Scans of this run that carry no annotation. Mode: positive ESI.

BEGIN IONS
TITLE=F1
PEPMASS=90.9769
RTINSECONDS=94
56.9653 100
74.9756 2
79.0180 11
88.0234 13
END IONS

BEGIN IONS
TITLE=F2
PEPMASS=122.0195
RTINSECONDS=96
56.9652 8
60.9867 2
61.0400 3
62.9294 2
79.0547 5
80.0497 13
84.9599 100
85.9634 2
86.9928 3
96.0447 4
97.0079 21
99.0033 3
102.9703 22
105.0039 3
105.0339 2
122.0195 76
END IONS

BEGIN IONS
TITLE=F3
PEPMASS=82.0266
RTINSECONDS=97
56.9653 100
58.5051 5
60.9581 22
67.5102 32
69.5067 6
71.0293 5
76.5154 54
78.5119 6
END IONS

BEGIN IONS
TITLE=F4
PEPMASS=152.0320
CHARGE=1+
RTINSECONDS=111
88.9525 7
96.9124 5
97.0079 84
102.9483 6
106.9925 30
125.0026 100
125.9643 6
152.0322 12
END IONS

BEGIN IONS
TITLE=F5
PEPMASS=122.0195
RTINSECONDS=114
56.9653 15
61.0401 4
69.9978 2
79.0546 4
84.9599 100
97.0079 16
99.0033 3
102.9702 17
105.0034 4
105.0337 2
109.1162 2
122.0194 71
END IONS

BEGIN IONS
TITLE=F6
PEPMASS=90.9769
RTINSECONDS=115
56.9653 100
79.0180 9
88.0233 11
END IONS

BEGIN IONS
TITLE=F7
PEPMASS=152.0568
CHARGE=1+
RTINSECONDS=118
97.0079 15
106.9925 2
107.9596 2
110.0715 2
125.0027 16
128.0454 1
147.0443 1
152.0569 100
END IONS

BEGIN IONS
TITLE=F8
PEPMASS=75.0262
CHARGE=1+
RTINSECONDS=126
53.3654 13
56.9426 16
56.9652 74
57.0338 20
57.0450 19
58.0291 27
58.0654 15
62.9901 100
72.9373 22
75.0262 64
END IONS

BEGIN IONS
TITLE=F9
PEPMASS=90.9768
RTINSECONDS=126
56.9653 100
72.9375 2
79.0181 11
88.0234 12
END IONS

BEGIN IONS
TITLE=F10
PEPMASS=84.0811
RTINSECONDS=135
56.9653 100
71.9522 7
84.0810 3
END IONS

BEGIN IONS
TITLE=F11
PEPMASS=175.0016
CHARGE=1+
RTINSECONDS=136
70.0655 11
84.9599 11
92.0847 17
97.0077 14
111.9691 10
112.0949 8
125.0030 100
130.0322 15
148.9939 10
158.0027 12
158.0916 11
END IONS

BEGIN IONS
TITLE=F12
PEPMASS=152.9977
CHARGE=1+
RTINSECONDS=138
55.9349 8
88.9528 11
96.0789 4
97.0079 100
106.9920 9
125.0028 78
125.9615 8
135.9460 9
END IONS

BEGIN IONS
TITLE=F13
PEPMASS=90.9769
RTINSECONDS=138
56.9653 100
74.9757 2
79.0181 8
88.0234 10
END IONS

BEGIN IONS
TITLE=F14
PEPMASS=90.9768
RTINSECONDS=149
56.9653 100
79.0181 10
88.0235 12
END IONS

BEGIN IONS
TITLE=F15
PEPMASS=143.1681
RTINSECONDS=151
56.9652 3
72.9372 2
84.9599 100
102.9704 25
116.9721 6
117.9797 3
120.9810 9
132.9763 2
END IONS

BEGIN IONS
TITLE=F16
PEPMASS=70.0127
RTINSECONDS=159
56.9652 100
58.5051 5
67.5102 30
END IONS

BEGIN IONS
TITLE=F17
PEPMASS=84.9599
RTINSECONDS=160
56.9652 100
71.9521 7
84.9599 53
END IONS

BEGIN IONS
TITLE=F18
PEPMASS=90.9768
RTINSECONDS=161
56.9652 100
74.9756 2
79.0181 8
88.0234 11
END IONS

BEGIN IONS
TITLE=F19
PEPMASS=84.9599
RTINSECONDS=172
56.9653 100
71.9522 6
84.9600 49
END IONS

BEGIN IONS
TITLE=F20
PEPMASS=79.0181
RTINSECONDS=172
56.9652 100
58.5050 4
67.5102 32
76.5154 36
END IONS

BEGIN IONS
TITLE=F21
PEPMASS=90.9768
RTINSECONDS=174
56.9652 100
74.9756 2
79.0180 9
88.0233 11
END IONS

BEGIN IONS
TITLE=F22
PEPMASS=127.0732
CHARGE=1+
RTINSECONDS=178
56.9652 7
84.0811 7
84.9599 100
86.9930 9
97.0078 9
99.0036 41
100.0248 8
102.9711 5
105.0035 10
108.0505 5
118.0347 7
127.0734 40
END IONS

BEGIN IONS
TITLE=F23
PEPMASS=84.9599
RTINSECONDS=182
56.9653 100
71.9522 7
84.9600 52
END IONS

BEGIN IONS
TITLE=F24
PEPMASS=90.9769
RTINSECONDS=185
56.9653 100
79.0180 7
88.0233 10
END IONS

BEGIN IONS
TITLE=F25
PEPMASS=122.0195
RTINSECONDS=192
56.9652 13
61.0400 4
79.0545 4
84.9599 100
97.0078 20
102.9705 32
105.0035 4
122.0195 67
END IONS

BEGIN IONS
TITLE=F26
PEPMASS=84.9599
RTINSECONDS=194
56.9653 100
71.9522 7
84.9599 55
END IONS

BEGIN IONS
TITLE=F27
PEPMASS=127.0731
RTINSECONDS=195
56.9653 15
67.9352 3
68.9524 3
68.9825 3
84.0811 10
84.9599 100
85.9633 3
86.9932 3
97.0080 24
99.0035 70
100.0246 22
102.9706 23
105.0035 31
118.0353 19
120.9813 9
123.0143 14
END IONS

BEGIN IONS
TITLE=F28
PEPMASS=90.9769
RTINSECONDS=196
56.9652 100
79.0180 10
88.0233 12
END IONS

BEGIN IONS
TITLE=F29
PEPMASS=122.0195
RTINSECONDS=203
56.9652 10
61.0400 5
63.0812 2
78.9972 3
79.0544 3
84.9599 100
85.9637 2
95.0494 13
97.0077 24
99.0035 3
102.9705 21
105.0035 3
122.0195 63
END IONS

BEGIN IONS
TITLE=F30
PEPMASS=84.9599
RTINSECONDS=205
56.9652 100
71.9521 7
84.9598 52
END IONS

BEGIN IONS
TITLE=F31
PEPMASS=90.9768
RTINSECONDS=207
56.9652 100
79.0180 10
88.0233 13
END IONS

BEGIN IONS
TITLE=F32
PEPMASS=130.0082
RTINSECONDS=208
56.9652 12
71.9295 5
78.9972 2
84.0447 2
84.9599 100
88.9528 7
89.9402 2
97.0079 33
102.9705 25
120.0240 8
120.9811 7
125.9617 7
END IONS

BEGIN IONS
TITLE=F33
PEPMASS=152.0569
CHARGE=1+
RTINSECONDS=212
77.0898 3
88.9527 3
97.0079 61
102.9482 4
106.9923 6
107.9601 3
125.0028 55
152.0571 100
END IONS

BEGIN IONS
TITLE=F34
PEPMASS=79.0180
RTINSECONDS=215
56.9652 100
58.5050 4
67.5102 34
74.9756 2
76.5154 40
79.0179 2
END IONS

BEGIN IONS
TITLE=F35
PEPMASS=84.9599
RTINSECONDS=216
56.9652 100
71.9521 8
84.9599 52
END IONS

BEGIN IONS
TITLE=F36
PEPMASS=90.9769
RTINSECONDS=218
56.9653 100
79.0182 8
88.0234 11
END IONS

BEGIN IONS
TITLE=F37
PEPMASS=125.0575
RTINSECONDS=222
56.9652 9
84.9599 100
97.0078 31
102.9484 2
102.9705 26
120.9811 11
END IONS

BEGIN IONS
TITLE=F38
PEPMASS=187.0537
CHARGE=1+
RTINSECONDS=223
55.9349 12
56.9652 14
83.0606 100
88.0216 5
90.9479 6
97.9915 4
105.0010 3
113.9640 21
116.9517 4
118.9681 4
119.9755 42
123.9456 12
128.9512 6
131.9745 12
134.9623 5
135.9708 3
141.9582 3
159.9695 4
163.9412 4
163.9650 5
181.9513 19
187.0541 21
END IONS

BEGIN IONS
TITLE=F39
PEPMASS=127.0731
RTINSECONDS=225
56.9652 11
80.9928 3
82.0657 2
84.0811 11
84.9599 100
85.9634 5
86.9933 3
95.0606 3
97.0078 24
99.0035 71
100.0246 18
102.9706 26
105.0034 32
116.9663 2
117.0138 3
118.0351 14
120.9812 13
123.0140 11
END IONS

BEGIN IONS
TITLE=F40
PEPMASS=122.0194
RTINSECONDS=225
56.9653 10
61.0402 3
62.9297 2
79.0544 3
84.9599 100
85.9633 3
97.0079 16
102.9705 23
105.0034 8
122.0195 64
END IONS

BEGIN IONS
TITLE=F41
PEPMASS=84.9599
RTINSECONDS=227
56.9652 100
71.9520 7
84.9599 56
END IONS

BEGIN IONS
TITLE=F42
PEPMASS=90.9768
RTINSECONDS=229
56.9652 100
60.9581 2
79.0181 9
88.0233 12
END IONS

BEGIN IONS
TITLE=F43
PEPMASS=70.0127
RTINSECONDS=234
56.9652 100
58.5051 5
67.5102 31
END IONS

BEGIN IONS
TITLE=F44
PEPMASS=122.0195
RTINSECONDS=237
56.9652 14
61.0399 4
79.0546 5
82.0886 3
84.9599 100
85.9632 4
95.0496 3
97.0079 14
99.0035 3
102.9704 32
105.0036 3
122.0195 80
END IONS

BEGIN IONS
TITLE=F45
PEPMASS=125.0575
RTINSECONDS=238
56.9652 9
78.9972 2
84.9598 100
97.0077 32
102.9704 25
120.9810 10
END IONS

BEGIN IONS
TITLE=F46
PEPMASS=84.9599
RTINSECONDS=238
56.9653 100
71.9522 7
84.9599 55
END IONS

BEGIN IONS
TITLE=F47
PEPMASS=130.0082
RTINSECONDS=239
56.9652 13
70.0655 2
71.9295 3
78.9971 3
84.0445 5
84.9599 100
88.9527 8
97.0078 38
102.9705 24
107.9505 7
120.0237 9
120.9814 10
125.9612 9
END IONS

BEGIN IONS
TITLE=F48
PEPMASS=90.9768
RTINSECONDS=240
56.9652 100
79.0180 10
88.0233 13
END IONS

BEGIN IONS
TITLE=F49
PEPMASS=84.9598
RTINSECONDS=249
56.9652 100
71.9520 7
84.9598 58
END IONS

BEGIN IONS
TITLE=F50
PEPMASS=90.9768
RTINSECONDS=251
56.9653 100
74.9758 2
79.0182 7
88.0234 13
END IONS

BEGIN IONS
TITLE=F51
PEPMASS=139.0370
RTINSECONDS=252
70.9421 5
74.0967 54
80.9453 8
84.9600 10
88.9525 3
98.9560 4
102.9706 3
111.9687 13
114.0892 9
114.9714 3
115.9702 10
116.9664 100
121.0398 4
129.9792 10
END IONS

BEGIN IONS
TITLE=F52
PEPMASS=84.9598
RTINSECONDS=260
56.9652 100
71.9521 6
84.9598 54
END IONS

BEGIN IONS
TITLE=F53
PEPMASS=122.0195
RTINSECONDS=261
56.9651 11
62.9295 3
79.0179 7
79.0542 3
84.9600 100
85.9632 5
88.0234 10
97.0079 16
99.0037 3
102.9705 26
105.0034 4
122.0195 58
END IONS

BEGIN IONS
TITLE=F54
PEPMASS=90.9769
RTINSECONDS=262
56.9652 100
72.9374 2
74.9756 2
79.0180 7
88.0233 13
END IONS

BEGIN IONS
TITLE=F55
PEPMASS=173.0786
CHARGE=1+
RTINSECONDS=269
52.8931 3
52.9899 3
65.0511 3
68.8886 3
68.9435 3
84.9600 15
97.9808 3
102.9703 5
140.9512 4
149.9411 27
149.9622 16
154.9416 6
155.9757 8
163.1888 4
167.9722 6
173.0789 100
END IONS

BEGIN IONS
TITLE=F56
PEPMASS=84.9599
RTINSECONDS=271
56.9653 100
71.9521 7
84.9600 55
END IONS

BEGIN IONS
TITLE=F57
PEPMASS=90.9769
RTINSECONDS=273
56.9653 100
72.9375 2
74.9757 2
79.0181 10
88.0234 11
END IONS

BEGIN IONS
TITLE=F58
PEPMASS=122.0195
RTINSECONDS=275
56.9653 9
79.0545 4
84.9599 100
85.9629 2
97.0080 11
99.0031 2
101.9365 2
102.9705 25
105.0036 3
122.0195 61
END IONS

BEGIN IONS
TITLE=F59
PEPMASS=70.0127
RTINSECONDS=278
56.9652 100
67.5101 27
END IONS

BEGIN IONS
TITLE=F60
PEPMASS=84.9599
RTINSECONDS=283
56.9652 100
71.9521 7
74.9756 2
84.9599 59
END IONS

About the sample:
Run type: pooled QC
Method: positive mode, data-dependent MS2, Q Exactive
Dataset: Metabolomics Workbench ST000288 - GNPS - Metabolomic profiling of AML Cell Lines
